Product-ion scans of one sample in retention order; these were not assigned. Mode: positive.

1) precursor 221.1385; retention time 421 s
97.010 4
103.053 12
105.069 42
115.053 21
117.069 100
118.072 15
128.061 15
135.999 5
143.087 6
145.003 6
153.069 7
155.057 6
161.096 11
162.099 6
178.078 6
179.086 9
181.063 5
186.031 6

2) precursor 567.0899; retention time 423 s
102.066 39
111.072 6
124.080 42
131.069 5
133.085 100
134.089 5
144.076 6
146.093 31
155.098 38
166.090 8
168.107 20
177.112 70
188.103 7
190.120 9
199.125 26
221.139 37
243.152 13
265.164 11

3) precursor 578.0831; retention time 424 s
102.066 42
117.090 7
124.080 48
131.069 7
133.085 100
144.075 8
146.093 29
155.098 39
166.090 8
168.107 17
177.112 72
188.103 7
190.119 8
199.125 26
221.138 33
243.152 14
265.165 15
309.190 6

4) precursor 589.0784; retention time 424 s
102.066 39
117.091 5
124.080 48
133.085 100
144.076 8
146.093 33
155.098 37
166.090 9
168.107 14
177.112 69
188.103 10
190.120 8
199.125 27
210.116 7
221.138 35
232.130 6
243.152 16
265.164 13

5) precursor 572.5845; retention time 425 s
102.066 47
103.038 8
124.080 50
133.085 100
144.076 20
146.093 28
155.098 40
166.090 19
168.107 15
177.112 67
188.103 18
199.125 29
210.117 16
221.139 33
232.127 7
243.152 14
254.142 7
276.157 7

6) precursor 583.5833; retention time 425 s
102.066 37
124.080 40
133.085 100
144.076 14
146.093 37
155.098 36
166.089 19
168.107 20
177.112 69
188.103 17
190.120 8
199.125 19
210.116 14
221.138 33
232.129 8
243.151 15
254.143 9
265.165 18

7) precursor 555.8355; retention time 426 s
102.067 35
117.092 11
124.080 46
131.068 9
133.085 100
134.027 18
134.090 9
144.077 16
146.092 35
155.098 28
166.090 19
168.106 11
177.112 63
188.104 18
199.125 24
221.138 24
255.138 12
265.166 12

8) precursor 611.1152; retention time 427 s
102.066 39
117.090 7
124.080 42
133.085 100
144.076 8
146.093 32
155.099 33
166.090 10
168.107 13
177.112 64
188.103 9
190.120 9
199.125 26
210.116 7
221.138 34
243.152 15
265.165 18
309.191 7

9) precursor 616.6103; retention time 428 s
102.066 32
117.090 9
124.080 36
133.085 100
144.076 25
146.094 28
155.098 29
166.090 26
168.107 14
177.112 63
188.103 22
199.125 23
210.116 13
221.138 35
232.130 13
243.152 16
254.143 10
265.164 14

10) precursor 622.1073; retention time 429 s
102.066 37
117.090 8
124.080 52
133.085 100
144.076 8
146.093 27
155.098 38
166.090 10
168.107 17
177.112 68
188.104 8
190.120 9
199.125 30
210.116 8
221.138 33
243.151 17
265.164 19
309.191 7

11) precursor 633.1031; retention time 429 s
102.066 37
117.090 8
124.080 42
133.085 100
144.076 10
146.093 29
155.098 35
166.090 11
168.107 14
177.112 62
188.103 12
190.120 11
199.125 28
210.116 8
221.139 30
243.151 17
265.165 16
309.190 8

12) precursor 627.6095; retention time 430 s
102.066 44
117.090 9
124.080 47
133.085 100
144.076 23
146.093 37
155.099 28
166.090 32
168.107 21
177.112 65
188.103 24
199.125 29
210.117 12
221.139 39
232.129 14
243.151 18
254.142 12
265.164 19

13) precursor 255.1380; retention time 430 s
98.983 31
103.052 20
105.069 20
106.064 28
107.047 20
130.065 16
135.043 16
145.064 23
157.064 20
173.060 100
189.996 25
198.091 18
201.053 15
213.090 17
225.077 16
226.086 73
227.089 23
237.049 15

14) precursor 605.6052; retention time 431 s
102.066 42
117.090 23
124.080 48
133.085 100
144.076 23
146.093 40
155.098 37
166.090 24
168.107 14
177.112 73
188.102 21
199.126 21
210.116 16
221.117 14
221.137 23
243.151 14
271.130 14
282.063 13

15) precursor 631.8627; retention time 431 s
102.066 35
117.090 11
124.080 45
131.069 9
133.085 100
134.089 7
146.093 38
155.098 35
166.090 10
168.107 20
177.112 62
188.104 8
199.125 34
210.117 7
221.139 42
243.152 23
265.165 18
309.190 8

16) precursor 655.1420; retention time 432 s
102.066 33
117.090 10
124.080 37
133.085 100
144.076 11
146.093 28
155.099 34
166.090 11
168.107 15
177.112 67
188.103 12
190.119 8
199.125 25
221.139 37
243.151 18
265.165 21
309.192 8
339.048 13

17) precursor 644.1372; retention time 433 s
102.066 33
117.090 8
124.080 43
131.069 7
133.085 100
144.077 10
146.093 34
155.099 38
166.090 12
168.107 15
175.096 6
177.113 70
188.103 10
190.121 9
199.125 32
221.138 33
243.150 13
265.164 16

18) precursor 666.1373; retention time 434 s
102.066 41
117.090 11
124.080 43
131.069 7
133.085 100
144.076 10
146.093 34
155.098 34
166.090 10
168.107 21
177.112 76
188.103 12
190.120 12
199.125 26
221.139 39
243.151 21
265.164 19
309.192 8

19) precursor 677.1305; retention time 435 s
102.066 37
117.090 12
124.080 39
133.085 100
144.076 12
146.093 26
155.098 37
166.090 11
168.107 14
177.112 65
188.104 10
190.120 12
199.126 27
210.117 11
221.139 37
243.152 21
265.164 19
309.190 8

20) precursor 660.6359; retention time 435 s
102.067 28
124.080 45
133.085 100
144.077 13
146.094 25
155.099 21
166.091 15
168.106 19
177.112 56
188.103 17
199.125 21
210.117 13
221.138 28
243.152 15
254.142 15
265.164 19
339.048 16
340.050 12

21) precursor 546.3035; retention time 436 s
102.066 56
117.090 7
124.080 58
133.085 100
144.076 13
146.093 40
155.098 32
166.090 12
168.107 20
177.112 67
188.103 13
190.121 8
199.125 23
210.116 7
221.139 27
243.152 13
254.142 6
265.164 14

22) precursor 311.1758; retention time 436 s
95.059 13
98.983 100
103.052 13
104.047 6
105.069 10
120.080 33
129.069 22
130.071 8
155.085 6
165.087 7
177.055 9
185.004 11
270.149 25
272.030 7
273.045 7
302.045 28
309.076 7
311.175 7

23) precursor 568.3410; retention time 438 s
102.066 49
117.090 7
124.080 57
133.085 100
144.076 12
146.093 38
155.098 37
166.090 14
168.107 20
177.112 64
188.103 11
190.120 11
199.125 27
210.116 7
221.138 33
232.129 8
243.151 13
265.165 12

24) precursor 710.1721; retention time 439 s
102.066 23
117.090 12
124.080 30
133.085 100
134.089 6
144.077 9
146.094 31
155.098 32
166.091 10
168.107 24
177.112 53
190.120 13
199.126 28
210.115 7
221.139 33
243.151 22
265.164 14
309.190 7

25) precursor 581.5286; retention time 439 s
102.066 56
117.090 7
124.080 56
131.069 6
133.085 100
144.076 15
146.093 36
155.098 32
166.090 12
168.107 18
177.112 63
188.103 11
190.120 10
199.125 22
210.116 7
221.138 26
243.151 11
265.165 12

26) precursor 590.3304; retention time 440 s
102.066 51
117.090 7
124.080 57
131.069 7
133.085 100
144.076 13
146.093 43
155.099 39
166.090 15
168.107 16
177.112 65
188.103 13
190.121 10
199.125 26
210.117 10
221.139 32
243.151 12
265.165 13

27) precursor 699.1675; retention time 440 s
102.066 32
117.090 23
124.080 51
133.085 100
144.077 18
146.094 33
155.098 14
166.090 14
168.107 16
177.112 50
188.104 17
190.120 12
199.125 23
212.132 17
221.139 27
232.129 12
243.150 11
265.164 15

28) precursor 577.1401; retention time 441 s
102.066 48
124.079 57
131.070 7
133.085 100
144.077 13
146.093 42
155.099 39
166.090 13
168.107 21
175.097 7
177.112 65
188.103 11
190.119 10
199.125 29
210.116 8
221.138 30
243.151 19
265.165 16

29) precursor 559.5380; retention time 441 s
102.066 39
124.080 39
133.085 100
144.077 16
146.093 33
155.098 23
166.090 18
168.106 12
177.112 55
188.103 14
190.121 12
199.125 24
210.116 14
221.138 29
232.129 8
243.150 7
254.142 8
265.166 12

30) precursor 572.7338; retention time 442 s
102.066 47
124.080 52
133.085 100
144.077 19
146.093 43
155.098 32
157.064 10
166.090 18
168.108 21
177.112 63
188.103 14
199.126 19
210.116 11
221.139 25
232.130 9
243.151 13
254.143 10
265.164 12

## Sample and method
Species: Photorhabdus or Xenorhabdus
Mass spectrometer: impact
Preparation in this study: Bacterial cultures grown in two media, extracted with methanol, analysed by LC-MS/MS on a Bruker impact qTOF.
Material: bacterial culture extract
Method: Bruker impact qTOF LC-MS/MS
Extract: methanol
Project: PhotoXeno Thai screen
